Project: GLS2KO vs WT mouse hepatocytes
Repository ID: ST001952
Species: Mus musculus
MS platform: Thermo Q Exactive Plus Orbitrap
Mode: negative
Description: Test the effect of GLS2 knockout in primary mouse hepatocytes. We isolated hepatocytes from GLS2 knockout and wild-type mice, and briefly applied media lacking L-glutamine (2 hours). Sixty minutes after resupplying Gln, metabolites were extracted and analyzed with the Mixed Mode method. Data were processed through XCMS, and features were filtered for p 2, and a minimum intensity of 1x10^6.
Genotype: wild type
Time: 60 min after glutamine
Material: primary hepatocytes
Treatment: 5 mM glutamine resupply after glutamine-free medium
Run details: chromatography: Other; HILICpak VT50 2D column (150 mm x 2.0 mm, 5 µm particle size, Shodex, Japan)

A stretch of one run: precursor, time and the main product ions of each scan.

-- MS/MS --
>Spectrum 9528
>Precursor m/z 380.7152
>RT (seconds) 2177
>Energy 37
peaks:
69.0532		6
126.9055		100
240.5345		7
380.7163		27

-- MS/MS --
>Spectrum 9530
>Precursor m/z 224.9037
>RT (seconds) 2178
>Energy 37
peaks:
126.9054		100
224.9043		3

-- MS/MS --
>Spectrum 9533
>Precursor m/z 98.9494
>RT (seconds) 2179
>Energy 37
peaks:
53.4399		2
72.2856		4
98.9494		100

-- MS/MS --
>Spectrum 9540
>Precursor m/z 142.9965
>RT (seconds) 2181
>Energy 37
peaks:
63.6741		7
72.4321		15
75.0090		100

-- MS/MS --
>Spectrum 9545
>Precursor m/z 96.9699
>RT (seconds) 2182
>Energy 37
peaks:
78.9595		100

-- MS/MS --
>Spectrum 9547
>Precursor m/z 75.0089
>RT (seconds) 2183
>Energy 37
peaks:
72.9932		6
75.0089		100

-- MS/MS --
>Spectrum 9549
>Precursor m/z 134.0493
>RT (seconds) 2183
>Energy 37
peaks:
107.0366		25
115.7284		5
134.0478		100

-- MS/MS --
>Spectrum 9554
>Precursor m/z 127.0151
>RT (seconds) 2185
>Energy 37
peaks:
126.9055		100

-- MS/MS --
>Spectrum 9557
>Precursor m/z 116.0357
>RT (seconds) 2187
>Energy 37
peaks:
51.4437		16
64.5776		16
65.8208		17
71.2540		100

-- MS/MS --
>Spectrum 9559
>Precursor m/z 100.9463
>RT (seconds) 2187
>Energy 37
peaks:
77.4220		9
91.1178		8
97.8053		7
100.9466		100

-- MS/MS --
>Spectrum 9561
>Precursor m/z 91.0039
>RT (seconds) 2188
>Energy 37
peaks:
54.7175		95
64.2426		100
69.3716		100
88.3229		99

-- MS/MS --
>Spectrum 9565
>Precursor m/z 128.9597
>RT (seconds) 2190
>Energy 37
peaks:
54.3669		21
61.7535		20
65.9623		20
71.2832		100
75.0578		20
93.0954		21

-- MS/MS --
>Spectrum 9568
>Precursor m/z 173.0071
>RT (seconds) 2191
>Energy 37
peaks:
75.0089		100
151.1067		2
154.9480		42

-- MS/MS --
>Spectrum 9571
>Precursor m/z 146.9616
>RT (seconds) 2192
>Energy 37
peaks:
50.5099		17
50.8450		17
59.3627		18
68.0754		18
71.2884		100
73.3365		18
87.0683		17
93.0022		18

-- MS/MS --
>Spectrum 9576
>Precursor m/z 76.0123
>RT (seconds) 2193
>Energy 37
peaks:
52.1355		19
56.1588		21
68.6923		26
73.6149		21
76.0123		100

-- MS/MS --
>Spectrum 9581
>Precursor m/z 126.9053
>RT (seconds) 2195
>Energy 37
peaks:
126.9054		100

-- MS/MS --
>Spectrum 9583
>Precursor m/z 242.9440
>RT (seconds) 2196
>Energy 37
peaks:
118.9664		10
137.1119		7
146.9616		61
174.9563		100

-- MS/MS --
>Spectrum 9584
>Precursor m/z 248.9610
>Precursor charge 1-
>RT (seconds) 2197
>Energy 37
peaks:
69.8631		13
71.3605		11
73.8168		13
87.9810		11
112.9859		100

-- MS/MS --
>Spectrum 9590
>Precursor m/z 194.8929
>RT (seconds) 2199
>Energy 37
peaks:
68.1341		1
72.2301		2
72.2336		1
126.9053		100
194.8939		2

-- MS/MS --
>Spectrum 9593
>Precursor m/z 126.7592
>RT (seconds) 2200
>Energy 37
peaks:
126.9053		100

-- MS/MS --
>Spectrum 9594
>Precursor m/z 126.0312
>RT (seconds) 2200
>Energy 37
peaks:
55.5675		76
72.4133		82
72.5147		80
74.1592		78
94.4852		75
126.0308		100

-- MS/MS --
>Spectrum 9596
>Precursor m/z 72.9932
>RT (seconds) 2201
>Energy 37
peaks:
64.6534		76
66.0295		78
72.9931		100

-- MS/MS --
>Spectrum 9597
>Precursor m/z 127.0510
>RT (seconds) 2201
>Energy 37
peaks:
126.9055		100

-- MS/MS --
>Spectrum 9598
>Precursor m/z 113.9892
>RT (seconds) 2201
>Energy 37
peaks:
51.4654		88
82.8948		100
89.6480		100
108.0890		98

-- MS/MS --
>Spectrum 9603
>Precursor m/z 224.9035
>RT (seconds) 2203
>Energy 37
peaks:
72.3929		1
126.9053		100
224.9046		4

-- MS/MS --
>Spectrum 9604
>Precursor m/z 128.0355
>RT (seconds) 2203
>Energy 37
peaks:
52.4377		14
54.3648		12
73.0821		13
76.3693		12
76.4430		13
118.9333		13
128.0358		100

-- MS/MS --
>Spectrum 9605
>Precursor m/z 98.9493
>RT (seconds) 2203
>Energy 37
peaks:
50.8543		2
98.9494		100

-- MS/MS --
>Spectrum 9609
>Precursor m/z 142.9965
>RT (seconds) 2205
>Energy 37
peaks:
55.9154		9
66.2766		7
72.6124		14
75.0090		100

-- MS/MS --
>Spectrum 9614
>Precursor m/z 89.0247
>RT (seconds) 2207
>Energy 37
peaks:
59.1943		19
63.2445		17
63.4205		19
72.1242		42
89.0248		100

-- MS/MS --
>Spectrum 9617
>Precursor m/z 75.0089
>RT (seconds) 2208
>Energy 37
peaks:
72.9932		7
75.0089		100

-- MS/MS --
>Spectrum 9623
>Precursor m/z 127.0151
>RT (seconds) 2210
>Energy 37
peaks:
126.9053		100

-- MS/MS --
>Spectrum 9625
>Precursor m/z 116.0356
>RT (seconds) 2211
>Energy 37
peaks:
55.4530		65
72.6285		69
72.6319		100
98.9502		59

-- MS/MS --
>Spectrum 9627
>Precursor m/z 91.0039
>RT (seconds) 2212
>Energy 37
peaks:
56.1346		15
59.6942		13
71.2530		100

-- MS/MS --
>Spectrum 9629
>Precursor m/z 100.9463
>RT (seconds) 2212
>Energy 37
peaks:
53.2469		6
87.0717		7
100.9464		100

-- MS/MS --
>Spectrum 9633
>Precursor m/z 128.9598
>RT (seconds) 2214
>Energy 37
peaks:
52.4300		43
70.7651		45
72.3697		100
115.0466		37

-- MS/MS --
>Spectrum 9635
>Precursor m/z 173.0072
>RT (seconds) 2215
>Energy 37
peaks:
67.4564		2
72.5540		4
75.0090		100
79.6785		2
86.3264		2
154.9479		55

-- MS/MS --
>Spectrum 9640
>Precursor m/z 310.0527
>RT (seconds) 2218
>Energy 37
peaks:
72.0845		100
102.0564		84
173.1657		49
196.9868		48

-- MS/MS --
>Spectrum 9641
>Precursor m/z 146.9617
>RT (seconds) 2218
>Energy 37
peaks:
58.0102		88
67.1727		100
74.5503		85
89.5881		82
125.3718		98
131.5718		89
145.2606		93

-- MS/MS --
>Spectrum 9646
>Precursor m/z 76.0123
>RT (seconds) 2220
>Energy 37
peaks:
53.1040		18
57.5135		17
65.7129		19
72.2057		38
76.0124		100

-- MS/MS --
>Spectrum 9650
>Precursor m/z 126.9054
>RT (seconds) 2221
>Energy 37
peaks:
126.9055		100
